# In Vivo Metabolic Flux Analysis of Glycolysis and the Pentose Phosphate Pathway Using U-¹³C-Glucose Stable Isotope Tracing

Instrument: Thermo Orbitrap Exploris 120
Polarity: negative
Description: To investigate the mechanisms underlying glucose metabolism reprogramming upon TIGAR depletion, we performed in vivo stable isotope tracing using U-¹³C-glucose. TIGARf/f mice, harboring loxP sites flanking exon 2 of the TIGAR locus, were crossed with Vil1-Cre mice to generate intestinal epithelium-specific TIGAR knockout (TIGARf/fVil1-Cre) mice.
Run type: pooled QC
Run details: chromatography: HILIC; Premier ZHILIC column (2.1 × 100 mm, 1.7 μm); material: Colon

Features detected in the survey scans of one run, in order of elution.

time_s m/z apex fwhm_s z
297 594.062 1.5e6 3 1
297 610.036 7.9e5 3 1
297 134.895 5.9e5 17 -
297 246.992 4.9e5 3 1
297 627.999 3.4e5 3 -
297 804.094 2.4e5 3 1
297 711.001 1.8e5 3 1
297 228.944 1.8e5 3 -
298 166.018 7.3e5 3 1
298 628.998 6.1e5 3 1
298 134.047 3.7e5 15 1
298 316.034 2.8e5 4 -
298 347.075 2.4e5 2 -
298 200.056 2.0e5 2 -
298 348.087 3.2e5 2 -
301 195.906 4.7e5 5 -
301 117.929 4.0e5 3 -
301 154.947 2.1e5 9 -
302 238.969 2.2e5 32 -
302 410.563 8.3e5 4 2
303 296.052 5.3e5 5 1
303 299.027 4.1e5 2 -
303 608.150 3.1e5 3 1
303 306.943 2.6e5 2 -
303 557.168 2.1e5 4 -
303 352.969 1.8e5 2 -
303 718.217 1.8e5 4 -
303 89.024 1.7e6 3 -
303 129.019 1.3e6 6 -
303 330.987 1.0e6 4 -
303 329.990 6.1e5 4 -
303 185.057 6.0e5 3 -
303 114.056 3.8e5 4 -
303 158.046 2.7e5 3 -
303 331.984 2.4e5 4 -
303 723.060 2.3e5 3 1
303 508.004 2.2e5 4 -
303 467.060 1.5e6 3 1
303 486.022 1.1e6 4 1
303 111.009 5.7e5 5 -
303 243.027 5.4e5 3 -
303 120.032 4.4e5 7 -
303 938.116 4.4e5 3 1
303 173.009 3.8e5 3 -
303 704.098 3.2e5 4 -
303 77.898 3.2e5 3 -
303 688.124 3.1e5 3 -
303 897.170 2.7e5 3 -
303 159.030 2.4e5 5 -
303 903.174 2.3e5 3 -
303 954.090 2.2e5 2 -
304 700.080 1.7e6 3 -
304 78.959 1.0e6 4 -
304 112.052 9.7e5 9 -
304 859.216 9.7e5 2 1
304 881.196 6.7e5 3 1
304 362.086 6.3e5 3 -
304 666.142 5.5e5 3 -
304 311.980 5.1e5 3 -
304 215.046 4.8e5 3 -
304 290.034 4.7e5 3 -
304 171.006 3.3e5 4 -
304 277.953 3.1e5 3 -
304 418.093 3.0e5 3 -
304 296.039 2.7e5 4 -
304 682.115 2.7e5 3 -
304 78.958 2.6e5 3 -
304 937.117 2.5e5 3 -
304 644.159 2.1e5 2 -
304 919.149 2.0e5 3 -
304 89.024 1.6e6 2 -
304 625.257 1.5e6 4 1
304 93.021 1.3e6 3 -
304 203.087 1.1e6 4 -
304 201.071 6.5e5 4 -
304 485.024 5.4e5 4 -
304 160.038 4.3e5 3 -
304 161.022 4.2e5 4 -
304 135.042 4.2e5 3 -
304 80.002 3.4e5 3 -
304 196.054 2.8e5 6 -
304 118.016 2.7e5 4 -
304 133.027 2.4e5 3 -
304 203.074 2.3e5 3 -
304 270.110 2.1e5 3 -
304 144.032 1.9e5 3 -
304 117.020 1.9e5 4 -
305 101.024 9.6e5 3 1
305 87.009 6.9e5 6 -
305 145.014 6.7e5 3 -
305 131.035 5.4e5 3 -
305 503.176 3.4e5 2 -
305 525.159 2.6e5 2 -
305 435.173 2.5e5 3 -
305 305.064 2.4e5 4 -
305 98.949 2.3e5 20 -
305 245.114 2.2e5 3 -
305 560.094 2.0e5 2 1
305 407.096 1.8e5 3 -
305 89.024 1.5e6 7 -
305 230.997 1.1e6 3 1
305 556.165 7.7e5 4 -
305 887.291 6.4e5 2 -
305 116.035 5.6e5 2 -
305 539.150 5.1e5 2 -
305 84.991 3.3e5 2 -
305 96.020 3.2e5 2 -
305 119.024 3.2e5 2 -
305 759.244 3.1e5 2 -
305 889.304 2.7e5 2 -
305 121.016 2.5e5 3 -
305 811.122 1.9e5 3 -
306 236.078 6.6e5 3 1
306 303.033 4.2e5 2 -
306 597.191 2.9e5 3 -
306 286.060 2.8e5 3 -
306 344.040 2.4e5 3 -
306 310.102 2.1e5 3 -
306 325.015 4.3e5 3 -
306 340.989 2.0e5 2 -
307 239.115 5.5e5 4 1
307 117.929 4.7e5 2 1
307 124.007 2.4e5 4 -
307 672.236 3.4e5 3 1
307 382.135 2.0e5 3 -
307 271.001 2.3e5 8 -
308 195.906 5.3e5 5 1
308 211.929 2.0e5 5 -
308 154.947 2.0e5 6 -
308 218.958 2.7e5 8 -
308 190.986 2.4e5 24 1
309 114.934 2.2e5 6 -
309 192.911 1.8e5 5 -
309 236.971 1.3e6 31 1
309 191.984 5.9e5 27 -
309 176.895 2.0e5 6 -
309 271.940 1.9e5 5 -
310 611.242 1.2e6 2 1
311 383.978 2.7e5 1 -
311 366.014 2.4e5 1 -
311 350.040 2.3e5 2 -
311 399.952 2.0e5 1 -
311 334.071 8.2e5 3 -
311 692.060 4.1e5 3 -
311 124.007 3.8e5 4 -
311 96.970 1.8e5 4 -
312 344.032 9.7e5 4 -
312 651.116 8.3e5 3 -
312 366.997 2.6e5 6 -
312 574.156 1.1e6 3 1
312 242.078 4.8e5 3 -
312 976.163 4.4e5 2 1
312 307.980 4.3e5 4 -
312 73.791 3.5e5 3 -
312 185.057 2.9e5 3 -
312 673.072 2.7e5 3 -
312 273.084 2.6e5 3 -
313 363.991 1.1e6 5 1
313 179.046 9.9e5 3 -
313 76.520 8.2e5 3 -
313 134.047 4.8e5 3 -
313 197.057 4.6e5 2 -
313 256.236 3.3e5 7 -
313 228.099 3.2e5 3 -
313 202.074 3.0e5 5 -
313 404.006 2.8e5 7 -
313 210.088 1.2e6 3 -
313 232.954 5.3e5 5 -
313 231.045 4.2e5 3 -
313 255.072 3.7e5 5 -
313 676.124 3.1e5 3 -
313 234.949 2.8e5 4 -
313 76.518 2.7e5 4 -
313 305.717 2.0e5 3 -
313 487.147 1.9e5 3 -
313 413.081 6.9e5 6 -
313 203.082 5.7e5 4 -
313 135.042 5.2e5 2 -
313 572.232 3.7e5 6 -
313 133.027 3.1e5 2 -
313 200.056 2.7e5 5 -
313 245.114 2.4e5 4 -
313 249.061 2.1e5 5 -
313 209.030 1.9e5 6 -
314 72.572 1.5e6 3 -
314 99.009 4.5e5 15 -
314 535.151 3.4e5 4 -
314 72.683 3.1e5 2 -
314 328.047 2.3e5 5 -
314 85.004 2.3e5 2 -
314 93.021 1.6e6 2 -
314 675.121 9.5e5 4 -
314 160.038 5.7e5 4 -
314 715.101 4.2e5 3 -
314 118.016 3.8e5 2 -
314 77.014 3.7e5 3 -
314 121.016 3.7e5 2 -
314 84.991 3.6e5 2 -
314 1016.141 3.5e5 2 1
314 117.021 3.1e5 2 -
